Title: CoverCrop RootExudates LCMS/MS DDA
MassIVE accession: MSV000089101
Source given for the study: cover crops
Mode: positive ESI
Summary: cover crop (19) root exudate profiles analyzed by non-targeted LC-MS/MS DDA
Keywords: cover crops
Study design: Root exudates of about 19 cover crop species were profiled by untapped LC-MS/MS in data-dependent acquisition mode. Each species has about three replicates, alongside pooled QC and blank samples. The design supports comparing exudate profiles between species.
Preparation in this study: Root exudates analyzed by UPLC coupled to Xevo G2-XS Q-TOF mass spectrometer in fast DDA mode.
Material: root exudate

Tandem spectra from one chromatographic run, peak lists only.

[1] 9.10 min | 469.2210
225.1263 43
229.1322 14
253.1197 26
271.1332 82
271.1719 11
280.1886 13
289.1710 15
289.1914 13
290.1750 12
299.1541 15
303.1620 36
304.1700 11
317.1756 45
412.1860 100
413.1956 19
429.2222 16
429.2487 21
469.2182 20

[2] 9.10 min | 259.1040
69.0715 11
79.0620 11
92.0593 14
128.0648 17
129.0678 32
136.9200 14
142.0778 19
143.0840 13
143.0962 11
145.0989 11
147.0894 13
156.0912 16
157.1037 100
172.1176 12
191.0891 11
197.1248 11
199.1129 14
245.1278 22

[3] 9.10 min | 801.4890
67.0533 4
207.0602 3
297.1424 4
612.2768 3
614.0092 3
635.8352 3
660.5422 4
672.0212 6
681.3297 7
684.6740 4
702.9865 3
703.4264 6
704.4422 5
740.2490 4
755.5157 11
784.5344 3
792.0999 4
801.4981 100

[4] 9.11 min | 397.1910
149.0480 7
166.1377 10
218.1176 9
224.1570 6
249.1047 7
253.0943 6
278.2043 7
293.1837 8
311.1904 13
312.1812 7
341.1630 9
352.2212 7
353.2158 6
354.2340 9
357.1440 100
358.2531 17
362.1208 8
381.0041 9

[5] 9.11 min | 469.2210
225.1295 14
243.1339 43
271.1342 100
289.1727 24
303.1495 19
303.1629 63
317.1687 24
317.1851 20
318.1797 26
368.2870 16
378.1994 16
385.8528 21
412.2008 19
413.1877 19
428.2607 30
429.1232 16
451.3847 22
469.2196 57

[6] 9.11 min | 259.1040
69.0739 26
128.0586 14
129.0727 79
136.9308 17
142.0777 45
143.0866 18
157.0995 100
157.1103 49
158.1050 32
159.1292 20
167.0828 16
167.0903 20
171.0771 15
171.0860 25
171.1193 36
181.1032 29
219.0725 14
244.1109 15

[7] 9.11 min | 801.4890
207.0702 4
258.8813 3
287.1125 3
342.6503 4
459.2255 5
475.2191 3
554.4871 4
582.4504 7
621.4227 11
629.2689 3
630.2988 4
672.3123 3
703.4108 5
703.4328 5
717.2988 5
720.2772 4
760.7997 5
801.4943 100

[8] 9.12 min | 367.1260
81.0741 10
123.0473 10
150.0969 7
158.0399 5
178.0122 6
199.0602 6
226.2511 100
226.2680 15
262.1960 6
281.1169 6
286.0880 10
286.2764 11
308.3320 18
308.3453 11
327.1591 30
327.1792 6
327.1983 6
350.3442 6

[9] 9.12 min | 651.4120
157.0724 63
214.1457 53
357.1546 40
396.7336 82
414.6973 39
425.1718 46
436.2028 39
458.3966 40
459.1805 57
483.2006 99
514.2258 47
521.8496 46
550.2482 40
567.3092 46
569.1472 61
569.2101 40
595.2676 53
616.0212 100

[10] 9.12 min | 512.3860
131.0851 48
133.1134 49
166.0559 70
187.0793 59
197.1655 78
229.0923 67
289.1415 56
291.0360 71
346.1601 60
347.2052 46
376.3038 56
376.9836 59
384.2918 48
416.3593 48
432.1616 62
472.3110 54
477.2861 97
494.4143 100

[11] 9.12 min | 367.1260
95.0904 6
127.1178 4
135.1118 7
163.1556 6
226.2546 100
226.8753 5
239.1326 8
265.1139 4
286.2567 4
286.2776 11
307.1882 5
308.3297 11
308.3478 4
327.0723 5
327.1446 4
327.1616 19

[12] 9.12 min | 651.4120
117.0624 10
189.0515 8
275.1608 9
277.0367 7
334.1997 5
335.1089 5
392.1837 5
413.2553 7
415.1115 5
498.7469 5
503.2835 5
505.2297 7
524.2319 5
607.2565 8
615.3630 5
628.8527 8
634.4106 5
651.4200 100

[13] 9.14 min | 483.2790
89.0624 70
133.0936 95
215.0524 53
229.0522 34
229.1632 37
260.2079 39
293.1965 34
317.2154 44
320.1806 48
327.2092 37
357.1017 38
361.1405 100
379.3301 44
397.2081 37
401.2552 37
402.2419 63
442.2970 35
448.2529 44

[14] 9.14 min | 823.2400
89.0633 2
133.0889 2
192.1036 2
350.3133 1
413.1291 2
458.2417 2
489.2733 2
504.2972 2
589.2713 2
595.8469 2
599.6405 2
652.3480 2
709.2985 2
741.0508 2
765.7665 2
778.4401 2
785.8955 2
823.2443 100

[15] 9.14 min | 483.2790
117.0967 36
175.1360 47
181.1133 64
207.0665 100
219.1487 37
244.1748 74
245.1066 63
270.1844 38
330.1399 43
346.2305 61
355.1204 43
355.2385 36
361.1412 55
409.2848 36
425.3337 40
438.2292 58
446.2335 41
467.8077 71

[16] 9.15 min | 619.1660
121.0372 8
123.0830 8
149.0248 100
189.0573 11
207.0626 82
231.0334 8
238.1535 7
297.0346 10
341.1385 9
355.0876 8
395.1083 10
413.1293 10
440.2252 14
452.7448 10
481.2692 7
487.2657 8
561.1336 16
561.1512 14

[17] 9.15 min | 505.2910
109.1052 31
151.1026 33
196.1387 26
207.0616 35
223.1506 29
359.2188 39
359.2574 38
364.1530 31
401.0071 45
405.2604 35
423.1281 28
430.2958 37
443.2914 33
446.2782 30
453.2126 28
460.3231 28
465.2000 37
478.3054 100

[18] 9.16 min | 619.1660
149.0237 100
207.0672 90
208.0667 24
239.0723 11
247.0966 18
297.0429 10
320.1270 12
342.3126 12
355.0757 13
355.0884 25
413.1195 10
475.2419 10
477.1881 14
536.9357 12
546.7624 10
561.1267 12
561.1524 22
619.1709 26

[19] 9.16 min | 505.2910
163.0848 58
171.1225 85
178.0471 63
191.1525 79
197.1406 90
217.0855 60
233.1611 58
293.1420 60
333.7532 100
337.1158 60
352.2926 63
382.1274 63
390.2493 94
392.7004 77
423.2530 85
443.3575 68
461.2314 60
477.1843 63

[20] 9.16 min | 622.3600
133.0866 39
143.0821 39
210.1477 43
220.0964 39
257.1595 46
282.0099 61
283.1946 39
289.2039 58
301.0708 39
308.0536 39
329.1563 48
357.1510 51
357.2039 75
413.1258 62
565.3479 65
569.3415 51
605.2320 65
613.3918 100

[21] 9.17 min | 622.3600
97.0643 41
108.0597 50
195.0641 35
240.1202 40
271.0993 33
299.1143 27
315.1813 28
321.1862 28
357.1518 35
407.2451 38
449.6657 29
536.8928 76
577.1791 29
581.3358 29
599.3933 33
604.4072 28
605.4147 44
622.3509 100

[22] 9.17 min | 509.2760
156.1071 19
173.0790 33
179.0703 16
194.1101 22
197.0933 22
205.1748 15
228.1392 16
228.1770 15
258.0777 26
293.1900 17
294.2864 26
311.2586 33
328.2143 32
492.3377 31
499.9708 21
505.3018 26
507.4599 17
509.2827 100

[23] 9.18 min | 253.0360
91.0587 49
92.0548 42
93.0725 55
107.0924 80
109.0753 55
122.0943 63
132.0647 84
137.0955 46
162.1440 86
170.0978 42
197.1095 100
197.1199 88
200.1492 74
207.0682 49
223.1302 55
223.1434 97
238.1163 46
245.1431 44

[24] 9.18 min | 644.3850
176.1237 37
225.1440 30
281.0790 82
294.1171 30
371.2552 45
425.3217 68
463.7607 37
488.0555 41
498.2521 75
499.2574 32
517.7852 46
531.1804 38
563.1457 71
574.3949 100
608.2173 32
625.3571 33
627.2665 31
628.3325 67

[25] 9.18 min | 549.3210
145.1069 62
252.0641 48
253.1322 95
261.1516 51
269.1362 57
319.1119 48
356.3643 51
357.1623 71
365.2791 71
391.1646 52
407.2978 64
412.1660 76
441.3087 100
502.2773 56
503.2343 62
509.3078 75
532.2947 54
533.2253 57

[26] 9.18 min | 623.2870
182.0920 8
227.1102 6
271.1345 7
282.1366 7
289.1900 9
304.0151 9
311.1434 10
327.1613 13
369.6786 8
394.1927 10
433.4557 7
437.2072 7
462.3622 11
489.1877 7
499.9490 7
540.2278 7
571.7660 10
623.2886 100

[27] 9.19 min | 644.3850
164.9287 11
263.1425 9
312.1255 10
332.1867 9
357.1535 9
368.1730 9
386.2242 11
424.2370 27
460.2362 17
464.6955 10
525.2871 10
560.2958 13
585.3466 11
588.7853 9
597.5031 12
611.3406 22
627.1863 10
644.3890 100

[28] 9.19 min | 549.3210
125.0610 17
159.1190 11
207.0662 11
215.0600 10
265.0402 11
269.1480 14
287.1780 11
306.0341 14
332.1555 12
354.1709 11
378.2231 10
386.1656 20
396.1847 13
404.6756 9
411.1773 10
432.2061 13
455.7104 19
549.3201 100

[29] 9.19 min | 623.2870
59.0465 38
191.1051 48
195.0126 37
265.1077 37
266.1805 46
300.0907 41
306.1144 100
364.1691 38
395.1051 61
416.4713 54
421.2038 42
461.2955 44
477.1426 42
551.2578 73
568.6600 70
576.2678 94
605.3102 41
605.3925 46

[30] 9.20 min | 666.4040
143.1055 9
251.1637 11
253.2172 11
294.1232 12
299.1679 29
440.1725 10
443.2633 17
465.1896 10
478.1088 15
501.1666 10
517.3950 24
577.3944 22
580.3613 14
649.3955 17
654.0936 10
658.8657 11
663.3622 16
666.3973 100
